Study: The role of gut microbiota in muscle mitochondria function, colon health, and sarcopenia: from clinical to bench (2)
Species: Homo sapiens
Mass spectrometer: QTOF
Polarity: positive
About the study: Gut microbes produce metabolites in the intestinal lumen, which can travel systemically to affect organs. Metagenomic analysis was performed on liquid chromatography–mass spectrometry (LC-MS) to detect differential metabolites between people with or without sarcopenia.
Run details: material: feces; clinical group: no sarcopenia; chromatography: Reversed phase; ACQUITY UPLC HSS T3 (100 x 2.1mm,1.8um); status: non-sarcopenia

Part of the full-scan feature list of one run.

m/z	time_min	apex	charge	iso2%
322.206	0.98	5.7e3	1	-
295.187	0.99	1.0e4	1	26
261.204	0.99	1.5e3	-	-
228.077	0.99	1.2e3	-	-
130.110	1.00	2.2e6	1	-
71.061	1.00	7.8e4	1	-
88.088	1.00	5.2e4	1	-
85.052	1.00	4.5e4	1	-
113.083	1.00	3.4e4	1	-
312.122	1.00	2.4e4	1	-
68.025	1.00	5.9e3	-	-
229.155	1.00	5.5e3	1	-
160.133	1.00	4.2e3	1	-
152.090	1.00	3.6e3	-	-
60.056	1.00	2.7e3	-	-
146.154	1.01	3.9e3	-	-
179.147	1.01	2.6e3	-	-
146.118	1.02	4.1e3	-	-
86.097	1.03	3.9e3	-	-
149.108	1.03	1.1e3	-	-
255.003	1.04	1.7e4	-	-
145.133	1.04	1.3e3	-	-
239.025	1.06	4.3e3	-	-
90.007	1.06	1.7e3	-	-
97.995	1.06	5.7e3	-	-
137.002	1.06	2.6e3	-	-
90.483	1.06	1.8e3	-	-
129.013	1.06	1.7e3	-	-
101.004	1.07	4.0e3	-	-
139.051	1.07	9.3e2	-	-
230.187	1.10	7.8e4	1	1
100.076	1.10	1.7e3	-	-
257.978	1.10	1.5e3	-	-
173.165	1.11	2.8e3	-	-
179.964	1.11	1.1e3	-	-
242.000	1.11	1.0e3	-	-
124.040	1.12	1.6e4	-	-
215.139	1.12	4.7e3	1	-
160.133	1.12	2.9e3	-	-
136.076	1.12	2.2e3	-	-
150.057	1.12	2.0e3	-	-
194.118	1.12	2.0e3	1	-
152.056	1.12	1.7e3	-	-
72.081	1.12	1.5e3	-	-
136.062	1.12	1.5e3	-	-
133.031	1.12	1.2e3	-	-
289.235	1.12	1.2e3	-	-
164.074	1.12	1.1e3	-	-
137.046	1.13	2.4e4	1	-
182.081	1.13	4.6e3	1	-
165.055	1.13	1.7e3	-	-
159.028	1.13	1.7e3	-	-
168.113	1.14	1.9e3	-	-
69.070	1.14	1.0e3	-	-
113.035	1.15	1.5e3	-	-
251.974	1.16	3.7e3	1	-
180.102	1.16	1.5e3	-	-
153.035	1.17	2.5e4	1	-
97.045	1.17	4.0e3	-	-
125.040	1.18	7.2e3	1	-
170.062	1.18	3.6e3	-	-
86.097	1.20	4.2e4	1	-
159.149	1.20	3.4e3	-	-
230.070	1.20	1.1e3	-	-
132.102	1.20	3.9e4	1	-
226.155	1.21	1.0e3	-	-
122.097	1.22	3.2e3	1	-
229.156	1.23	3.3e5	1	-
70.065	1.23	1.2e3	-	-
142.087	1.24	1.8e3	-	-
161.008	1.25	3.2e3	-	-
235.992	1.25	1.0e3	-	-
174.124	1.26	1.9e3	-	-
189.044	1.29	4.4e3	-	-
307.044	1.29	2.1e3	-	-
165.131	1.29	1.9e3	-	-
361.139	1.29	1.4e3	1	-
137.046	1.30	3.2e4	1	-
291.070	1.30	4.4e3	1	-
185.998	1.30	1.1e3	-	-
269.088	1.30	2.3e3	-	-
264.109	1.30	1.7e3	1	-
74.060	1.31	1.0e3	-	-
152.057	1.32	4.7e3	-	-
284.099	1.32	3.0e3	1	-
241.155	1.32	1.8e3	1	-
185.092	1.33	1.0e3	-	-
244.202	1.34	1.8e4	1	-
923.011	1.48	1.8e4	1	-
434.189	1.50	1.1e4	1	7
182.129	1.50	4.7e3	1	-
190.946	1.54	1.9e3	-	-
204.102	1.56	2.2e3	1	-
124.024	1.60	2.9e3	-	-
121.065	1.60	2.4e3	-	-
138.092	1.61	1.4e3	-	-
70.981	1.61	9.4e2	-	-
172.977	1.62	2.4e3	-	-
232.003	1.64	1.4e3	-	-
206.081	1.65	1.1e3	-	-
114.948	1.66	7.6e3	-	-
157.018	1.66	3.6e3	-	-
82.998	1.66	1.3e3	-	-
187.064	1.66	1.1e3	-	-
155.975	1.67	5.8e3	-	-
72.938	1.67	4.1e3	-	-
199.108	1.67	2.3e3	-	-
131.951	1.67	1.5e3	-	-
173.961	1.68	1.3e4	1	-
150.055	1.70	2.4e3	-	-
268.104	1.72	7.1e4	1	1
136.062	1.72	1.0e4	1	-
152.986	1.73	1.2e3	-	-
170.997	1.74	2.7e3	-	-
245.982	1.74	1.4e3	-	-
159.113	1.74	1.6e3	-	-
236.111	1.75	1.6e3	-	-
203.059	1.76	1.8e3	-	-
214.987	1.78	3.5e3	1	-
157.975	1.78	9.2e2	-	-
279.170	1.79	1.1e3	-	-
173.165	1.79	3.0e3	-	-
158.997	1.80	3.8e3	-	-
252.109	1.80	1.7e3	-	-
481.189	1.81	8.6e3	1	-
264.054	1.81	2.4e3	1	-
120.081	1.82	9.9e4	1	-
166.087	1.82	8.4e4	1	-
103.055	1.82	7.4e3	1	-
131.050	1.82	2.8e3	-	-
77.039	1.82	2.6e3	-	-
107.049	1.82	2.2e3	-	-
79.055	1.82	1.2e3	-	-
149.060	1.82	1.1e3	-	-
91.055	1.82	1.0e3	-	-
150.091	1.84	9.9e2	-	-
140.002	1.86	6.7e3	-	-
227.102	1.86	9.9e2	-	-
167.057	1.87	1.5e3	-	-
99.980	1.87	9.8e2	-	-
169.097	1.89	1.2e3	-	-
154.050	1.90	8.1e3	1	-
288.123	1.90	1.6e3	-	-
231.084	1.91	1.1e3	-	-
98.976	1.93	5.7e4	-	-
258.218	1.94	1.6e3	-	-
158.140	1.95	1.0e3	-	-
122.057	1.96	1.3e3	-	-
100.076	1.97	2.7e4	1	-
213.124	1.98	2.6e3	-	-
242.113	1.98	1.1e3	-	-
304.166	1.99	1.2e3	-	-
267.170	2.03	2.9e3	1	-
211.108	2.03	1.5e3	-	-
217.104	2.04	4.5e3	1	-
195.122	2.04	2.5e3	-	-
182.079	2.04	1.8e3	-	-
190.049	2.04	1.0e3	-	-
170.997	2.04	2.2e3	-	-
160.096	2.04	1.1e3	-	-
196.096	2.05	1.7e3	-	-
290.161	2.06	1.3e4	1	-
220.118	2.06	1.1e4	1	4
242.100	2.06	4.4e3	1	-
295.202	2.09	2.7e4	1	-
281.187	2.09	3.0e5	1	1
236.128	2.09	2.1e3	-	-
142.976	2.09	1.5e3	-	-
100.112	2.09	1.2e3	-	-
123.044	2.10	1.3e3	-	-
101.950	2.16	2.9e3	-	-
244.097	2.17	1.2e3	1	-
231.170	2.18	2.0e3	-	-
174.092	2.19	1.4e3	-	-
473.105	2.19	1.1e3	-	-
457.131	2.19	4.1e3	1	-
452.175	2.19	2.8e3	1	-
196.144	2.22	5.2e3	1	-
230.118	2.22	2.9e3	1	-
284.197	2.22	1.7e3	1	-
194.038	2.22	1.1e3	-	-
111.044	2.23	4.8e3	-	-
225.073	2.23	2.2e3	-	-
83.050	2.23	9.6e2	-	-
237.123	2.23	1.1e3	-	-
387.125	2.23	9.7e2	-	-
225.123	2.25	1.1e3	-	-
207.110	2.26	1.3e3	-	-
185.128	2.27	2.7e3	-	-
282.119	2.27	2.5e3	1	-
229.155	2.27	1.7e3	-	-
162.055	2.28	1.6e4	1	-
208.061	2.28	1.2e4	1	-
230.042	2.28	5.3e3	1	-
190.050	2.28	2.1e3	-	-
246.008	2.28	1.9e3	-	-
126.092	2.28	1.2e3	-	-
114.503	2.28	1.0e3	-	-
144.045	2.28	9.6e2	-	-
187.144	2.28	2.5e3	-	-
209.126	2.28	1.0e3	-	-
216.102	2.32	1.6e3	1	-
275.109	2.32	1.6e3	-	-
194.118	2.33	7.6e3	1	-
148.112	2.33	1.3e3	-	-
192.067	2.33	9.6e2	-	-
130.065	2.33	2.7e3	-	-
210.129	2.36	6.9e3	1	-
192.096	2.36	5.9e3	-	-
193.102	2.36	2.9e3	-	-
191.090	2.36	1.3e3	-	-
188.071	2.38	8.2e3	1	-
205.098	2.38	5.1e3	1	-
146.060	2.38	1.0e3	-	-
261.131	2.39	1.1e4	1	-
239.149	2.39	6.8e3	1	-
185.012	2.42	1.1e3	-	-
200.047	2.43	1.3e4	1	27
154.042	2.43	8.6e3	1	25
271.081	2.47	1.3e3	-	-
290.125	2.48	1.4e3	1	-
181.073	2.48	1.0e3	-	-
187.180	2.50	1.1e3	-	-
100.076	2.53	1.3e3	-	-
319.136	2.62	1.5e3	-	-
305.157	2.67	1.2e4	1	-
300.202	2.67	6.5e3	1	-
283.175	2.67	5.1e3	1	-
321.131	2.67	1.3e3	-	-
319.151	2.68	1.2e3	1	-
169.086	2.68	1.0e3	-	-
248.114	2.69	4.1e3	1	-
210.112	2.69	2.6e3	-	-
153.091	2.69	1.2e3	-	-
151.075	2.70	9.2e2	-	-
201.160	2.72	1.6e3	-	-
295.165	2.72	9.8e2	-	-
314.175	2.72	9.3e2	-	-
211.095	2.73	1.0e3	-	-
244.133	2.75	3.0e3	1	-
264.134	2.75	1.2e3	-	-
114.091	2.77	4.6e3	-	-
210.112	2.78	4.7e3	-	-
298.097	2.82	3.1e3	1	-
310.147	2.82	3.3e3	1	-
256.191	2.83	1.7e4	1	-
196.097	2.83	8.0e3	1	-
130.160	2.84	2.4e3	-	-
180.979	2.84	1.6e3	-	-
279.109	2.84	1.1e3	-	-
146.060	2.84	9.9e2	-	-
247.144	2.87	1.3e3	-	-
344.228	2.89	9.4e3	1	-
349.183	2.89	7.2e3	1	-
327.201	2.89	2.1e3	-	-
365.156	2.89	1.1e3	-	-
160.076	2.92	2.1e3	-	-
286.165	2.93	3.6e3	1	-
237.122	2.93	1.4e3	-	-
331.165	2.93	1.3e3	1	-
308.147	2.93	1.1e3	-	-
304.140	2.94	1.5e3	-	-
195.089	2.99	2.3e3	-	-
99.044	3.02	1.5e3	-	-
185.128	3.02	1.3e3	-	-
110.065	3.04	1.4e4	1	-
185.097	3.04	3.6e3	1	-
82.070	3.04	2.4e3	-	-
113.097	3.04	2.1e3	-	-
223.044	3.04	1.4e3	-	-
95.086	3.04	9.4e2	-	-
229.097	3.07	2.1e3	-	-
311.196	3.07	1.1e3	-	-
231.113	3.07	7.7e3	1	-
525.265	3.07	9.6e2	-	-
214.086	3.07	9.3e2	-	-
388.254	3.08	1.1e4	1	-
393.209	3.08	5.3e3	1	-
158.097	3.08	2.4e3	1	-
371.226	3.08	1.3e3	-	-
409.182	3.08	1.0e3	-	-
127.007	3.10	1.3e3	-	-
265.105	3.11	9.2e2	-	-
374.182	3.14	1.6e3	1	-
267.120	3.17	9.3e2	-	-
420.187	3.17	4.8e3	1	-
231.113	3.17	2.0e3	1	-
244.097	3.17	1.2e3	-	-
185.116	3.18	9.2e2	-	-
277.105	3.19	1.2e3	-	-
332.189	3.20	9.3e2	-	-
432.280	3.24	1.2e4	1	-
437.235	3.24	5.0e3	1	-
158.118	3.24	1.7e3	-	-
207.101	3.24	1.1e3	-	-
453.209	3.24	9.9e2	-	-
269.174	3.25	1.5e3	-	-
227.128	3.25	1.1e3	-	-
167.107	3.26	1.5e3	-	-
209.117	3.26	1.1e3	-	-
165.091	3.26	9.8e2	-	-
183.101	3.26	9.7e2	-	-
258.207	3.27	1.9e3	-	-
225.111	3.27	1.5e3	-	-
279.121	3.27	1.4e3	-	-
235.182	3.32	9.2e5	1	1
86.097	3.32	4.2e4	1	-
257.163	3.32	4.6e3	1	-
164.070	3.36	2.6e3	-	-
224.091	3.36	2.4e3	-	-
188.128	3.36	1.8e3	-	-
170.118	3.36	1.7e3	-	-
246.074	3.36	1.5e3	-	-
476.306	3.39	1.1e4	1	-
481.261	3.39	3.7e3	-	-
507.256	3.41	5.3e3	1	-
183.092	3.42	3.0e3	-	-
232.154	3.46	9.9e2	-	-
560.326	3.46	1.3e3	-	-
564.191	3.47	1.6e3	1	-
569.146	3.47	1.1e3	-	-
507.256	3.48	7.3e3	1	-
388.199	3.51	1.4e5	1	1
520.332	3.51	8.9e3	1	-
525.287	3.51	2.8e3	1	-
146.060	3.53	7.9e3	1	-
192.066	3.53	3.2e3	-	-
214.048	3.53	2.5e3	-	-
267.120	3.53	1.8e3	-	-
230.013	3.53	1.3e3	-	-
174.055	3.53	1.0e3	-	-
323.159	3.56	1.3e3	-	-
604.352	3.58	2.1e3	1	-
609.307	3.58	1.3e3	-	-
269.175	3.59	1.5e3	-	-
438.238	3.61	1.2e3	1	-
564.358	3.62	5.9e3	1	-
569.313	3.62	2.2e3	-	-
170.117	3.67	3.8e3	-	-
188.128	3.67	2.5e3	-	-
156.102	3.67	2.0e3	-	-
138.092	3.67	1.2e3	-	-
323.159	3.67	1.0e3	-	-
648.378	3.69	2.7e3	1	-
653.334	3.69	1.2e3	-	-
211.133	3.70	2.2e3	1	-
225.111	3.70	1.3e3	-	-
281.136	3.70	9.6e2	-	-
265.105	3.71	1.7e3	-	-
251.126	3.71	9.2e2	-	-
186.113	3.71	1.8e3	-	-
608.384	3.73	5.0e3	1	-
613.339	3.73	1.5e3	-	-
174.112	3.74	1.5e3	-	-
239.126	3.75	1.1e3	-	-
692.404	3.78	2.9e3	1	-
697.360	3.78	1.3e3	-	-
251.175	3.78	1.1e3	-	-
226.144	3.79	1.1e3	-	-
209.117	3.80	1.2e3	-	-
227.128	3.81	2.6e3	1	-
249.109	3.81	2.0e3	-	-
167.107	3.81	2.0e3	-	-
256.964	3.81	1.6e3	-	-
652.410	3.82	3.1e3	1	-
657.365	3.82	1.0e3	-	-
280.191	3.85	9.6e2	-	-
736.430	3.87	2.9e3	1	-
741.385	3.87	1.1e3	-	-
269.143	3.88	2.7e3	1	-
291.125	3.88	2.0e3	-	-
241.146	3.88	1.6e3	-	-
183.100	3.88	9.6e2	-	-
235.107	3.90	3.9e3	1	-
257.090	3.90	2.4e3	-	-
309.180	3.90	1.0e3	-	-
696.435	3.91	1.9e3	1	-
223.133	3.91	1.1e3	-	-
339.190	3.94	1.7e3	1	-
780.455	3.95	2.3e3	1	-
401.724	3.95	9.6e2	-	-
785.412	3.95	9.1e2	-	-
325.175	3.99	2.2e3	-	-
347.157	4.00	1.5e3	-	-
740.461	4.00	1.3e3	-	-
238.107	4.00	4.4e3	-	-
164.070	4.00	3.4e3	-	-
260.089	4.00	1.5e3	-	-
202.050	4.01	1.4e3	-	-
824.482	4.02	1.8e3	1	-
421.260	4.02	9.9e2	-	-
423.737	4.03	9.5e2	-	-
273.168	4.05	9.3e2	-	-
146.060	4.07	1.1e4	1	-
206.081	4.07	1.4e3	-	-
130.065	4.08	2.8e3	-	-
244.028	4.08	1.4e3	-	-
181.123	4.08	1.1e3	-	-
443.273	4.10	1.1e3	2	-
868.508	4.10	1.0e3	-	-
